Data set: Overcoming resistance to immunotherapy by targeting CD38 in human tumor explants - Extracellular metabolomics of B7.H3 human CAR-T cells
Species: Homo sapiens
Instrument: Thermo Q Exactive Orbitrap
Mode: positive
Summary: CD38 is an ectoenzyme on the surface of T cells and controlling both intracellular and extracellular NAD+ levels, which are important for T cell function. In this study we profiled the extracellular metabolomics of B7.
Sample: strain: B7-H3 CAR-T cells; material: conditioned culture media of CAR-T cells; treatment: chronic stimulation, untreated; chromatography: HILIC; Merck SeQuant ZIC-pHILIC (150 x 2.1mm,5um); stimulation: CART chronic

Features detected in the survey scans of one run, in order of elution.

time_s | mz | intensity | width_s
814 | 85.084 | 7.2e5 | 17
814 | 779.518 | 4.7e5 | 8
814 | 100.076 | 3.7e5 | 24
815 | 213.099 | 1.6e6 | 23
815 | 112.076 | 9.1e5 | 17
815 | 779.793 | 4.9e5 | 10
815 | 147.124 | 3.7e5 | 16
819 | 147.108 | 1.5e6 | 5
819 | 130.082 | 8.1e5 | 7
821 | 104.071 | 1.5e6 | 30
828 | 70.065 | 1.3e6 | 7
831 | 393.195 | 1.1e6 | 7
831 | 212.151 | 8.5e5 | 25
833 | 145.108 | 1.1e6 | 8
834 | 74.024 | 4.0e5 | 10
835 | 175.058 | 3.3e6 | 15
836 | 372.216 | 8.0e5 | 28
836 | 371.201 | 5.3e5 | 17
836 | 235.098 | 3.7e5 | 26
837 | 545.327 | 1.7e6 | 25
837 | 238.115 | 1.0e6 | 30
837 | 131.129 | 1.0e6 | 14
837 | 117.074 | 7.6e5 | 26
837 | 720.437 | 5.6e5 | 13
838 | 220.112 | 9.1e5 | 15
840 | 175.182 | 2.7e6 | 10
840 | 175.092 | 1.5e6 | 23
840 | 131.101 | 1.2e6 | 25
840 | 74.024 | 6.6e5 | 8
840 | 292.198 | 6.4e5 | 28
842 | 697.454 | 3.2e6 | 17
842 | 157.109 | 3.0e6 | 26
842 | 871.565 | 1.0e6 | 16
842 | 178.127 | 6.9e5 | 16
842 | 893.545 | 6.1e5 | 17
842 | 128.101 | 5.8e5 | 23
843 | 114.103 | 2.1e6 | 22
843 | 719.437 | 1.5e6 | 22
843 | 179.091 | 1.0e6 | 30
843 | 359.239 | 7.0e5 | 20
843 | 180.075 | 4.2e5 | 29
843 | 561.298 | 3.9e5 | 17
844 | 129.114 | 5.9e5 | 22
844 | 87.079 | 4.9e5 | 14
844 | 387.187 | 4.5e5 | 26
846 | 159.096 | 1.1e6 | 25
846 | 184.124 | 7.7e5 | 24
846 | 198.105 | 5.4e5 | 30
848 | 70.065 | 3.5e6 | 14
848 | 112.087 | 2.7e6 | 172
848 | 145.109 | 2.7e6 | 25
848 | 89.071 | 8.0e5 | 12
848 | 73.063 | 5.6e5 | 10
848 | 173.104 | 5.2e5 | 28
848 | 741.416 | 4.3e5 | 13
848 | 128.082 | 3.6e5 | 31
849 | 213.075 | 9.9e5 | 28
850 | 113.071 | 5.0e5 | 34
851 | 175.094 | 1.0e6 | 14
851 | 546.328 | 4.4e5 | 9
851 | 174.088 | 3.8e5 | 16
851 | 368.196 | 3.6e5 | 14
852 | 175.138 | 1.0e6 | 29
852 | 146.093 | 9.7e5 | 28
852 | 567.307 | 6.0e5 | 25
853 | 175.138 | 5.3e5 | 15
857 | 393.195 | 9.1e5 | 15
859 | 128.071 | 3.9e6 | 8
859 | 219.083 | 1.5e6 | 17
859 | 111.055 | 3.8e5 | 198
859 | 235.057 | 3.6e5 | 15
860 | 89.071 | 1.9e6 | 9
860 | 124.087 | 1.1e6 | 191
860 | 714.643 | 4.6e5 | 9
860 | 253.096 | 4.3e5 | 33
861 | 130.086 | 3.1e6 | 52
865 | 202.119 | 3.9e5 | 26
866 | 83.060 | 2.4e6 | 176
866 | 89.071 | 1.9e6 | 20
866 | 100.087 | 4.4e5 | 35
866 | 173.137 | 3.9e5 | 12
868 | 144.113 | 7.1e5 | 19
868 | 190.132 | 3.6e5 | 21
873 | 104.071 | 1.7e6 | 18
876 | 146.081 | 3.3e6 | 224
876 | 144.982 | 5.8e5 | 192
876 | 70.065 | 5.3e5 | 12
877 | 130.159 | 2.4e6 | 16
877 | 235.093 | 9.8e5 | 23
877 | 114.066 | 4.1e5 | 196
878 | 147.077 | 1.8e6 | 18
878 | 86.060 | 4.3e5 | 189
879 | 110.071 | 5.0e5 | 174
881 | 116.071 | 2.4e6 | 6
881 | 250.140 | 1.1e6 | 27
881 | 129.066 | 9.5e5 | 66
881 | 228.196 | 9.1e5 | 190
881 | 202.180 | 7.0e5 | 289
881 | 158.154 | 7.0e5 | 200
881 | 155.107 | 4.6e5 | 184
881 | 149.071 | 4.4e5 | 198
881 | 166.098 | 3.8e5 | 208
881 | 169.134 | 3.6e5 | 189
884 | 104.071 | 2.4e6 | 11
885 | 147.077 | 2.0e6 | 66
891 | 171.149 | 3.7e5 | 190
893 | 130.159 | 2.4e6 | 25
910 | 175.113 | 5.1e5 | 6
915 | 119.082 | 2.8e6 | 40
915 | 190.108 | 9.7e5 | 163
915 | 175.113 | 3.6e5 | 9
917 | 156.077 | 3.9e6 | 116
918 | 130.050 | 1.1e6 | 146
926 | 104.071 | 2.3e6 | 146
927 | 130.159 | 2.6e6 | 70
927 | 257.933 | 9.0e5 | 18
938 | 284.197 | 4.3e5 | 152
945 | 114.092 | 2.1e6 | 183
952 | 236.124 | 7.3e5 | 27
956 | 367.183 | 1.7e6 | 59
960 | 171.113 | 3.8e6 | 192
960 | 119.090 | 3.8e5 | 191
962 | 172.133 | 2.9e6 | 192
962 | 88.076 | 1.2e6 | 198
962 | 168.139 | 6.8e5 | 185
962 | 109.101 | 5.4e5 | 189
962 | 128.107 | 4.3e5 | 189
963 | 194.118 | 6.3e5 | 178
973 | 239.139 | 1.5e6 | 188
977 | 152.047 | 7.7e5 | 191
983 | 128.071 | 2.8e6 | 67
983 | 130.159 | 2.4e6 | 45
983 | 176.103 | 6.4e5 | 25
983 | 133.105 | 5.4e5 | 170
984 | 151.601 | 2.0e6 | 23
988 | 156.077 | 3.4e6 | 55
989 | 214.091 | 6.4e5 | 197
989 | 272.113 | 5.5e5 | 180
1000 | 337.172 | 1.2e6 | 169
1008 | 146.081 | 2.2e6 | 54
1009 | 290.124 | 2.3e6 | 130
1013 | 163.072 | 1.8e6 | 25
1016 | 74.097 | 9.7e5 | 197
1020 | 300.645 | 1.9e6 | 141
1020 | 194.085 | 4.4e5 | 195
1035 | 143.040 | 9.7e5 | 154
1035 | 544.247 | 7.3e5 | 24
1036 | 135.077 | 8.4e5 | 19
1036 | 105.066 | 5.4e5 | 24
1038 | 130.159 | 2.3e6 | 25
1041 | 132.077 | 5.1e5 | 5
1042 | 263.146 | 2.5e6 | 18
1042 | 194.115 | 1.3e6 | 12
1042 | 148.061 | 6.2e5 | 77
1043 | 526.237 | 1.1e6 | 28
1046 | 582.274 | 2.4e6 | 76
1046 | 144.928 | 7.2e5 | 46
1046 | 140.972 | 5.3e5 | 14
1047 | 180.964 | 4.8e5 | 16
1048 | 128.947 | 2.6e6 | 26
1049 | 186.944 | 3.6e5 | 35
1053 | 234.927 | 9.8e5 | 11
1054 | 83.060 | 1.5e6 | 42
1054 | 274.923 | 1.0e6 | 10
1054 | 102.974 | 8.4e5 | 30
1054 | 128.971 | 5.9e5 | 6
1054 | 168.954 | 5.3e5 | 18
1055 | 128.992 | 1.7e6 | 13
1055 | 656.802 | 1.2e6 | 19
1055 | 128.936 | 8.5e5 | 8
1055 | 212.033 | 7.1e5 | 36
1055 | 888.741 | 6.1e5 | 18
1055 | 292.876 | 5.1e5 | 17
1055 | 104.008 | 5.1e5 | 33
1055 | 209.973 | 4.4e5 | 31
1055 | 918.269 | 3.7e5 | 8
1056 | 696.821 | 1.9e6 | 24
1056 | 643.839 | 1.5e6 | 9
1056 | 274.936 | 1.4e6 | 33
1056 | 823.797 | 1.2e6 | 19
1056 | 488.843 | 1.2e6 | 29
1056 | 758.820 | 1.1e6 | 21
1056 | 499.829 | 9.2e5 | 24
1056 | 594.805 | 9.2e5 | 6
1056 | 572.852 | 8.8e5 | 22
1056 | 805.760 | 6.9e5 | 16
1056 | 234.934 | 6.4e5 | 11
1056 | 539.847 | 6.3e5 | 10
1056 | 527.888 | 5.8e5 | 28
1056 | 297.922 | 5.1e5 | 30
1056 | 243.287 | 4.5e5 | 30
1056 | 822.743 | 4.4e5 | 25
1056 | 435.855 | 4.3e5 | 11
1056 | 528.857 | 3.6e5 | 14
1057 | 610.866 | 2.5e6 | 29
1057 | 968.777 | 2.2e6 | 26
1057 | 778.830 | 2.2e6 | 26
1057 | 907.779 | 1.1e6 | 18
1057 | 633.851 | 9.7e5 | 23
1057 | 948.766 | 7.0e5 | 22
1057 | 926.785 | 6.7e5 | 19
1057 | 488.869 | 6.5e5 | 29
1057 | 896.286 | 5.0e5 | 15
1057 | 781.304 | 4.8e5 | 26
1057 | 186.957 | 4.2e5 | 31
1057 | 274.788 | 3.9e5 | 21
1057 | 72.758 | 3.7e5 | 25
1058 | 928.759 | 2.9e6 | 25
1058 | 853.794 | 1.9e6 | 21
1058 | 833.786 | 1.7e6 | 18
1058 | 234.930 | 1.7e6 | 21
1058 | 274.926 | 1.6e6 | 30
1058 | 771.784 | 1.2e6 | 23
1058 | 870.703 | 1.1e6 | 18
1058 | 358.918 | 1.0e6 | 34
1058 | 645.811 | 1.0e6 | 19
1058 | 699.796 | 9.5e5 | 23
1058 | 320.904 | 8.6e5 | 11
1058 | 761.796 | 6.3e5 | 19
1058 | 865.286 | 4.6e5 | 25
1058 | 357.909 | 4.3e5 | 21
1059 | 886.765 | 1.6e6 | 9
1059 | 605.793 | 1.1e6 | 23
1059 | 637.797 | 9.1e5 | 21
1059 | 824.766 | 9.1e5 | 13
1059 | 937.777 | 7.8e5 | 23
1059 | 317.916 | 7.8e5 | 29
1059 | 959.757 | 6.3e5 | 14
1059 | 770.313 | 5.6e5 | 17
1059 | 572.806 | 5.6e5 | 21
1059 | 721.778 | 5.1e5 | 23
1059 | 550.870 | 4.1e5 | 24
1059 | 407.189 | 4.1e5 | 34
1059 | 275.032 | 4.0e5 | 19
1061 | 105.042 | 2.8e6 | 14
1061 | 342.886 | 2.7e6 | 29
1061 | 242.284 | 2.2e6 | 31
1061 | 811.804 | 2.1e6 | 21
1061 | 727.821 | 1.8e6 | 21
1061 | 464.859 | 1.7e6 | 29
1061 | 665.821 | 1.6e6 | 21
1061 | 571.851 | 1.3e6 | 22
1061 | 739.815 | 1.1e6 | 23
1061 | 848.720 | 7.1e5 | 24
1061 | 510.852 | 6.4e5 | 27
1061 | 274.890 | 5.7e5 | 32
1061 | 718.833 | 4.8e5 | 27
1061 | 442.901 | 4.5e5 | 31
1061 | 697.322 | 4.2e5 | 7
1061 | 235.013 | 4.1e5 | 30
1061 | 77.643 | 4.0e5 | 7
1061 | 70.754 | 3.7e5 | 27
1062 | 742.758 | 3.2e6 | 23
1062 | 780.803 | 2.0e6 | 23
1062 | 234.906 | 1.6e6 | 31
1062 | 895.786 | 1.5e6 | 19
1062 | 954.686 | 1.4e6 | 21
1062 | 234.908 | 1.3e6 | 9
1062 | 623.829 | 1.3e6 | 19
1062 | 687.802 | 1.3e6 | 19
1062 | 634.820 | 1.2e6 | 21
1062 | 950.739 | 1.1e6 | 23
1062 | 612.838 | 9.9e5 | 27
1062 | 340.860 | 8.9e5 | 31
1062 | 897.757 | 8.8e5 | 18
1062 | 885.797 | 8.7e5 | 18
1062 | 340.865 | 8.0e5 | 9
1062 | 583.811 | 6.6e5 | 18
1062 | 678.815 | 6.1e5 | 18
1062 | 248.931 | 5.5e5 | 27
1062 | 803.287 | 5.2e5 | 15
1062 | 846.747 | 5.0e5 | 15
1062 | 837.727 | 4.3e5 | 10
1062 | 72.758 | 3.9e5 | 18
1062 | 889.746 | 3.6e5 | 18
1062 | 423.880 | 3.6e5 | 18
1063 | 707.812 | 1.8e6 | 18
1063 | 749.802 | 1.8e6 | 18
1063 | 802.784 | 1.8e6 | 22
1063 | 128.914 | 1.7e6 | 8
1063 | 875.776 | 1.5e6 | 19
1063 | 813.776 | 1.3e6 | 21
1063 | 932.705 | 1.3e6 | 23
1063 | 509.851 | 1.1e6 | 25
1063 | 866.726 | 9.9e5 | 25
1063 | 842.803 | 9.4e5 | 22
1063 | 740.784 | 9.3e5 | 16
1063 | 667.793 | 9.3e5 | 19
1063 | 550.838 | 7.8e5 | 19
1063 | 169.980 | 7.1e5 | 34
1063 | 731.754 | 4.6e5 | 19
1063 | 773.758 | 4.5e5 | 11
1063 | 845.778 | 4.0e5 | 25
1064 | 729.794 | 1.3e6 | 24
1064 | 685.829 | 1.2e6 | 25
1064 | 910.723 | 1.2e6 | 18
1064 | 866.758 | 1.2e6 | 21
1064 | 319.903 | 1.1e6 | 33
1064 | 625.787 | 8.8e5 | 16
1064 | 561.829 | 7.8e5 | 25
1064 | 128.972 | 6.7e5 | 10
1064 | 656.833 | 5.6e5 | 27
1064 | 168.954 | 5.6e5 | 16
1064 | 976.666 | 5.0e5 | 8
1064 | 929.761 | 4.7e5 | 18
1064 | 634.850 | 4.4e5 | 30
1064 | 75.201 | 4.1e5 | 29
1065 | 398.885 | 3.9e6 | 26
1065 | 698.766 | 3.8e6 | 22
1065 | 791.794 | 2.0e6 | 18
1065 | 769.812 | 2.0e6 | 25
1065 | 382.879 | 2.0e6 | 27
1065 | 448.851 | 1.7e6 | 24
1065 | 718.802 | 1.7e6 | 22
1065 | 917.768 | 8.7e5 | 24
1065 | 793.766 | 8.1e5 | 23
1065 | 170.950 | 7.7e5 | 37
1065 | 835.758 | 7.4e5 | 22
1065 | 519.839 | 6.9e5 | 24
1065 | 823.295 | 6.4e5 | 25
1065 | 815.748 | 6.0e5 | 23
1065 | 812.304 | 5.9e5 | 22
1065 | 772.286 | 5.6e5 | 18
1065 | 908.747 | 5.1e5 | 11
1065 | 360.897 | 4.5e5 | 25
1065 | 413.266 | 4.4e5 | 23
1065 | 784.741 | 4.3e5 | 17
1065 | 677.312 | 4.0e5 | 15
1066 | 826.740 | 2.9e6 | 24
1066 | 128.993 | 1.8e6 | 18
1066 | 403.886 | 1.6e6 | 29
1066 | 990.759 | 1.1e6 | 23
1066 | 603.821 | 1.1e6 | 19
1066 | 106.972 | 9.7e5 | 32
1066 | 855.766 | 9.7e5 | 24
1066 | 128.963 | 9.6e5 | 29
1066 | 526.832 | 9.0e5 | 21
1066 | 292.921 | 7.0e5 | 26
1066 | 700.797 | 6.1e5 | 21
1066 | 762.766 | 4.8e5 | 17
1066 | 332.869 | 4.5e5 | 26
1066 | 877.748 | 4.4e5 | 19
1066 | 302.905 | 4.1e5 | 31
1066 | 876.277 | 3.7e5 | 17
1067 | 844.776 | 3.1e6 | 24
1067 | 655.833 | 1.2e6 | 24
1067 | 541.820 | 1.1e6 | 17
1067 | 128.944 | 7.6e5 | 22
1067 | 801.815 | 7.2e5 | 27
1067 | 751.775 | 7.2e5 | 22
1067 | 711.757 | 6.3e5 | 13
1067 | 625.804 | 5.9e5 | 6
1067 | 781.805 | 4.9e5 | 21
1067 | 477.847 | 4.1e5 | 18
1069 | 381.878 | 3.5e6 | 29
1069 | 447.850 | 3.1e6 | 27
1069 | 864.786 | 1.7e6 | 22
1069 | 581.839 | 1.2e6 | 24
1069 | 677.815 | 1.2e6 | 23
1069 | 487.869 | 1.1e6 | 27
1069 | 674.838 | 9.8e5 | 17
1069 | 404.887 | 9.6e5 | 32
1069 | 601.847 | 8.8e5 | 26
1069 | 466.843 | 8.1e5 | 24
1069 | 946.794 | 6.8e5 | 25
1069 | 638.797 | 5.9e5 | 22
1069 | 792.295 | 5.7e5 | 13
1069 | 812.805 | 4.7e5 | 18
1069 | 739.313 | 4.4e5 | 19
1069 | 142.967 | 4.2e5 | 18
1069 | 234.820 | 4.0e5 | 18
1069 | 442.876 | 3.7e5 | 24
1070 | 694.848 | 2.8e6 | 27
1070 | 128.961 | 2.0e6 | 10
1070 | 128.915 | 1.7e6 | 11
1070 | 274.898 | 1.5e6 | 31
1070 | 862.812 | 8.6e5 | 24
1070 | 549.870 | 7.8e5 | 24
1070 | 709.784 | 7.4e5 | 21
1070 | 678.770 | 7.0e5 | 21
1070 | 616.815 | 5.6e5 | 25
1070 | 939.749 | 5.4e5 | 17
1070 | 315.907 | 4.2e5 | 31
1071 | 834.287 | 5.6e5 | 26
1071 | 504.850 | 4.3e5 | 22
1071 | 234.823 | 4.1e5 | 31
1072 | 876.779 | 4.0e5 | 18
1073 | 128.971 | 6.0e5 | 9
1074 | 128.949 | 3.2e6 | 13
1076 | 128.964 | 5.7e5 | 14
1077 | 78.956 | 1.5e6 | 5
1079 | 674.748 | 1.2e6 | 9
1079 | 838.768 | 6.6e5 | 9
1079 | 780.712 | 6.0e5 | 9
1079 | 922.750 | 6.0e5 | 8
1079 | 180.964 | 4.6e5 | 21
1080 | 670.804 | 1.5e6 | 11
1080 | 754.786 | 8.6e5 | 9
1080 | 816.787 | 7.6e5 | 9
1080 | 736.750 | 7.2e5 | 9
